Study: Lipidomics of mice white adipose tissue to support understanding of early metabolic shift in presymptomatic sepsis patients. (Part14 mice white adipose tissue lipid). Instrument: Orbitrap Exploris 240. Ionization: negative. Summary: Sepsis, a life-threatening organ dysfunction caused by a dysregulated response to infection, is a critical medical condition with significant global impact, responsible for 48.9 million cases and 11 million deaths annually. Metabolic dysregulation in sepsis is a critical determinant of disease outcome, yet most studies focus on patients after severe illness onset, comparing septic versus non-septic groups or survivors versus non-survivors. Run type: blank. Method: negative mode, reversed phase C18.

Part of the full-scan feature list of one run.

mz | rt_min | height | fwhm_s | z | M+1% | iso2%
239.949 | 14.25 | 1.5e5 | 4 | - | - | -
1320.257 | 14.25 | 1.4e5 | 8 | - | - | -
684.546 | 14.25 | 1.2e5 | 3 | - | - | -
1454.257 | 14.25 | 1.2e5 | 3 | - | - | -
1476.119 | 14.25 | 1.2e5 | 5 | - | - | -
756.372 | 14.26 | 3.3e5 | 3 | - | - | -
758.369 | 14.26 | 3.3e5 | 3 | - | - | -
766.399 | 14.26 | 3.0e5 | 3 | - | - | -
1313.198 | 14.26 | 2.7e5 | 18 | - | - | -
219.845 | 14.26 | 2.1e5 | 12 | - | - | -
1284.193 | 14.26 | 2.1e5 | 5 | - | - | -
1326.200 | 14.26 | 2.0e5 | 10 | 1 | 114 | 102
1373.172 | 14.26 | 2.0e5 | 11 | - | - | -
1428.117 | 14.26 | 2.0e5 | 33 | - | - | -
1287.185 | 14.26 | 2.0e5 | 3 | - | - | -
804.105 | 14.26 | 1.9e5 | 10 | 1 | 74 | -
1163.162 | 14.26 | 1.7e5 | 5 | - | - | -
439.888 | 14.26 | 1.3e5 | 11 | - | - | -
231.918 | 14.26 | 1.2e5 | 3 | - | - | -
1443.242 | 14.26 | 1.1e5 | 4 | - | - | -
1143.204 | 14.27 | 1.8e5 | 4 | - | - | -
1144.206 | 14.29 | 2.3e5 | 5 | 1 | 80 | 59
1417.149 | 14.29 | 1.7e5 | 7 | 1 | 65 | -
1245.242 | 14.29 | 1.5e5 | 6 | - | - | -
1242.240 | 14.29 | 1.4e5 | 6 | - | - | -
1031.157 | 14.29 | 1.1e5 | 8 | - | - | -
1276.212 | 14.30 | 7.9e5 | 5 | 1 | 106 | -
1257.287 | 14.30 | 7.7e5 | 3 | 1 | 103 | -
1256.151 | 14.30 | 3.8e5 | 5 | 1 | 96 | -
1286.235 | 14.30 | 2.7e5 | 3 | 1 | 89 | 104
1415.143 | 14.30 | 2.3e5 | 7 | - | - | -
1186.327 | 14.30 | 2.0e5 | 3 | - | - | -
1290.254 | 14.30 | 1.5e5 | 3 | 1 | 77 | 97
1185.325 | 14.30 | 1.3e5 | 3 | - | - | -
743.604 | 14.30 | 1.2e5 | 4 | - | - | -
1266.174 | 14.31 | 1.0e6 | 4 | 1 | 111 | -
1258.151 | 14.31 | 7.0e5 | 4 | 1 | 85 | 86
1341.251 | 14.31 | 1.1e5 | 4 | - | - | -
1400.226 | 14.32 | 2.9e5 | 4 | - | - | -
1283.104 | 14.33 | 1.4e5 | 4 | - | - | -
1292.155 | 14.33 | 1.1e5 | 8 | - | - | -
1307.275 | 14.34 | 2.6e5 | 4 | 1 | 119 | -
1421.173 | 14.36 | 2.9e5 | 20 | 1 | 125 | -
1344.161 | 14.36 | 2.7e5 | 14 | - | - | -
263.889 | 14.36 | 1.1e5 | 6 | - | - | -
261.892 | 14.37 | 2.0e5 | 7 | - | - | -
215.868 | 14.37 | 1.5e5 | 10 | - | - | -
221.842 | 14.37 | 1.4e5 | 6 | - | - | -
205.840 | 14.38 | 2.5e5 | 6 | - | - | -
207.837 | 14.38 | 2.4e5 | 6 | - | - | -
229.921 | 14.38 | 1.4e5 | 7 | - | - | -
303.939 | 14.38 | 1.3e5 | 5 | - | - | -
502.138 | 14.38 | 1.3e5 | 7 | - | - | -
1442.076 | 14.39 | 1.9e5 | 5 | 1 | 112 | -
1434.044 | 14.39 | 1.8e5 | 5 | 1 | 102 | 94
1384.108 | 14.39 | 1.4e5 | 5 | 1 | 92 | 64
1324.144 | 14.39 | 1.3e5 | 5 | - | - | -
1374.080 | 14.39 | 1.2e5 | 3 | 1 | 88 | 93
1374.170 | 14.39 | 1.2e5 | 10 | - | - | -
1345.160 | 14.41 | 3.7e5 | 13 | 1 | 89 | 60
1316.111 | 14.41 | 1.1e5 | 2 | - | - | -
1303.239 | 14.42 | 4.1e5 | 5 | 1 | 56 | 48
1301.245 | 14.42 | 2.8e5 | 5 | 1 | 95 | -
1343.161 | 14.42 | 2.4e5 | 14 | - | - | -
1224.229 | 14.42 | 2.3e5 | 2 | 1 | 106 | -
1223.226 | 14.42 | 1.9e5 | 7 | - | - | -
1435.216 | 14.42 | 1.2e5 | 7 | - | - | -
1355.285 | 14.42 | 1.1e5 | 6 | - | - | -
1097.201 | 14.43 | 1.0e6 | 3 | 1 | 109 | 107
1484.235 | 14.43 | 9.9e5 | 6 | - | - | -
1187.251 | 14.43 | 9.7e5 | 3 | - | - | -
1474.207 | 14.43 | 9.5e5 | 6 | - | - | -
1480.200 | 14.43 | 8.1e5 | 6 | 1 | 55 | 35
1086.130 | 14.43 | 4.1e5 | 6 | 1 | 104 | -
1118.211 | 14.43 | 4.0e5 | 4 | 1 | 70 | -
744.140 | 14.43 | 3.3e5 | 5 | - | - | -
1266.231 | 14.43 | 3.1e5 | 5 | 1 | 99 | 71
745.138 | 14.43 | 2.9e5 | 5 | - | - | -
1444.243 | 14.43 | 2.5e5 | 5 | 1 | 96 | 71
894.156 | 14.43 | 1.3e5 | 5 | 1 | 84 | -
1463.330 | 14.44 | 1.0e6 | 4 | - | - | -
965.194 | 14.44 | 6.5e5 | 5 | - | - | -
1176.180 | 14.44 | 5.9e5 | 6 | - | - | -
1457.203 | 14.44 | 4.8e5 | 5 | 1 | 110 | -
1494.262 | 14.44 | 4.5e5 | 5 | 1 | 106 | 92
1281.097 | 14.44 | 4.1e5 | 5 | - | - | -
1402.233 | 14.44 | 3.8e5 | 6 | 1 | 53 | -
1235.148 | 14.44 | 3.7e5 | 5 | - | - | -
1410.322 | 14.44 | 3.3e5 | 4 | 1 | 65 | -
1395.571 | 14.44 | 2.8e5 | 3 | - | - | -
875.144 | 14.44 | 2.7e5 | 5 | 1 | 82 | 63
1025.251 | 14.44 | 2.6e5 | 3 | - | - | -
1427.117 | 14.44 | 2.2e5 | 3 | - | - | -
226.966 | 14.44 | 2.0e5 | 156 | - | - | -
259.934 | 14.44 | 1.4e5 | 12 | - | - | -
1443.232 | 14.44 | 1.4e5 | 6 | - | - | -
803.105 | 14.44 | 1.3e5 | 3 | - | - | -
951.233 | 14.44 | 1.3e5 | 5 | - | - | -
232.915 | 14.44 | 1.3e5 | 14 | - | - | -
387.097 | 14.45 | 1.2e6 | 3 | 1 | 41 | 22
241.056 | 14.45 | 1.1e6 | 3 | - | - | -
1295.224 | 14.45 | 1.0e6 | 12 | 1 | 76 | 46
1422.342 | 14.45 | 8.4e5 | 4 | 1 | 88 | 70
1293.225 | 14.45 | 7.9e5 | 11 | - | - | -
1100.273 | 14.45 | 7.1e5 | 4 | 1 | 109 | 73
1233.257 | 14.45 | 7.1e5 | 5 | 1 | 123 | 99
1353.194 | 14.45 | 6.9e5 | 5 | 1 | 124 | -
966.194 | 14.45 | 6.8e5 | 4 | 1 | 80 | 63
1278.102 | 14.45 | 6.2e5 | 5 | - | - | -
1421.344 | 14.45 | 5.8e5 | 4 | - | - | -
1369.151 | 14.45 | 5.7e5 | 5 | 1 | 96 | 60
1099.273 | 14.45 | 5.7e5 | 4 | - | - | -
1175.288 | 14.45 | 5.6e5 | 3 | 1 | 58 | 26
1277.099 | 14.45 | 4.6e5 | 5 | - | - | -
1173.288 | 14.45 | 4.3e5 | 3 | 1 | 87 | -
1340.264 | 14.45 | 4.2e5 | 6 | 1 | 81 | 57
298.047 | 14.45 | 4.1e5 | 3 | - | - | -
1396.572 | 14.45 | 3.8e5 | 3 | - | - | -
1396.122 | 14.45 | 3.4e5 | 3 | - | - | -
1026.254 | 14.45 | 2.9e5 | 3 | 1 | 71 | -
203.074 | 14.45 | 2.4e5 | 5 | - | - | -
878.216 | 14.45 | 2.3e5 | 3 | 1 | 66 | -
299.044 | 14.45 | 2.2e5 | 3 | - | - | -
803.198 | 14.45 | 2.1e5 | 5 | 1 | 80 | 59
1408.324 | 14.45 | 2.0e5 | 4 | 1 | 81 | -
1264.140 | 14.45 | 2.0e5 | 5 | 1 | 77 | 69
1148.092 | 14.45 | 2.0e5 | 4 | - | - | -
877.215 | 14.45 | 2.0e5 | 5 | - | - | -
1089.126 | 14.45 | 1.9e5 | 5 | - | - | -
1248.309 | 14.45 | 1.6e5 | 3 | - | - | -
1381.223 | 14.45 | 1.5e5 | 5 | - | - | -
952.235 | 14.45 | 1.4e5 | 6 | - | - | -
201.071 | 14.45 | 1.3e5 | 5 | - | - | -
1281.281 | 14.45 | 1.3e5 | 7 | - | - | -
349.092 | 14.45 | 1.3e5 | 3 | - | - | -
1379.231 | 14.45 | 1.2e5 | 16 | - | - | -
203.087 | 14.46 | 1.0e6 | 3 | - | - | -
1398.244 | 14.46 | 9.5e5 | 6 | 1 | 125 | -
1338.266 | 14.46 | 5.8e5 | 6 | - | - | -
1497.266 | 14.46 | 3.2e5 | 5 | 1 | 58 | 37
227.494 | 14.46 | 1.5e5 | 5 | - | - | -
1325.198 | 14.46 | 1.5e5 | 6 | - | - | -
1164.166 | 14.46 | 1.3e5 | 6 | - | - | -
1483.215 | 14.46 | 1.3e5 | 6 | - | - | -
1356.282 | 14.46 | 1.3e5 | 10 | 1 | 104 | -
430.928 | 14.46 | 1.1e5 | 6 | - | - | -
598.854 | 14.46 | 1.1e5 | 6 | - | - | -
1479.202 | 14.47 | 1.1e6 | 6 | - | - | -
1485.235 | 14.47 | 1.1e6 | 6 | - | - | -
1253.215 | 14.47 | 4.1e5 | 18 | 1 | 49 | -
644.850 | 14.47 | 1.1e5 | 6 | - | - | -
1491.231 | 14.48 | 2.0e5 | 6 | - | - | -
1374.080 | 14.52 | 2.5e5 | 5 | 1 | 108 | 101
303.939 | 14.52 | 1.0e5 | 8 | - | - | -
1361.208 | 14.54 | 5.0e5 | 6 | 1 | 120 | -
1283.194 | 14.54 | 3.3e5 | 12 | - | - | -
1382.112 | 14.54 | 3.2e5 | 4 | 1 | 115 | -
1373.082 | 14.54 | 1.6e5 | 4 | - | - | -
207.837 | 14.54 | 1.6e5 | 9 | - | - | -
261.892 | 14.54 | 1.6e5 | 10 | - | - | -
229.921 | 14.54 | 1.2e5 | 9 | - | - | -
1372.078 | 14.54 | 1.2e5 | 3 | - | - | -
1392.141 | 14.54 | 1.1e5 | 4 | 1 | 103 | -
1285.194 | 14.55 | 5.6e5 | 10 | 1 | 76 | 64
1444.078 | 14.55 | 2.7e5 | 5 | 1 | 67 | 67
1371.160 | 14.55 | 2.1e5 | 10 | - | - | -
219.845 | 14.55 | 1.9e5 | 10 | - | - | -
205.840 | 14.55 | 1.7e5 | 9 | - | - | -
1442.078 | 14.55 | 1.4e5 | 5 | 1 | 114 | -
1434.049 | 14.55 | 1.2e5 | 4 | 1 | 118 | 73
1284.195 | 14.56 | 4.3e5 | 12 | - | - | -
215.868 | 14.56 | 1.4e5 | 10 | - | - | -
1427.154 | 14.56 | 1.3e5 | 5 | - | - | -
1377.243 | 14.56 | 1.2e5 | 6 | 1 | 63 | -
221.842 | 14.56 | 1.1e5 | 10 | - | - | -
1374.251 | 14.56 | 1.1e5 | 6 | - | - | -
1311.199 | 14.57 | 5.9e5 | 6 | 1 | 78 | 54
1352.229 | 14.58 | 1.0e6 | 4 | 1 | 76 | 53
1340.190 | 14.58 | 9.9e5 | 4 | 1 | 116 | -
1233.257 | 14.58 | 9.9e5 | 4 | 1 | 120 | -
1332.306 | 14.58 | 7.9e5 | 4 | 1 | 90 | 56
1350.231 | 14.58 | 6.2e5 | 4 | 1 | 110 | -
1331.306 | 14.58 | 5.8e5 | 4 | - | - | -
1330.172 | 14.58 | 4.0e5 | 5 | 1 | 110 | -
1026.162 | 14.58 | 2.8e5 | 7 | - | - | -
1360.261 | 14.58 | 2.3e5 | 4 | - | - | -
1116.212 | 14.58 | 2.1e5 | 6 | 1 | 102 | 55
1115.210 | 14.58 | 1.8e5 | 5 | - | - | -
1348.198 | 14.58 | 1.5e5 | 3 | - | - | -
1259.343 | 14.58 | 1.1e5 | 3 | 1 | 125 | -
1332.171 | 14.59 | 7.5e5 | 5 | 1 | 92 | 84
1302.246 | 14.59 | 3.5e5 | 6 | 1 | 104 | -
1427.338 | 14.59 | 1.2e5 | 3 | 1 | 99 | -
1225.227 | 14.60 | 3.3e5 | 6 | 1 | 80 | 65
1224.228 | 14.60 | 2.3e5 | 6 | - | - | -
748.403 | 14.60 | 1.9e5 | 4 | - | - | -
1381.301 | 14.60 | 1.8e5 | 4 | 1 | 122 | -
1025.162 | 14.61 | 2.6e5 | 10 | - | - | -
1324.143 | 14.62 | 2.3e5 | 3 | 1 | 71 | 56
1322.142 | 14.62 | 1.5e5 | 3 | - | - | -
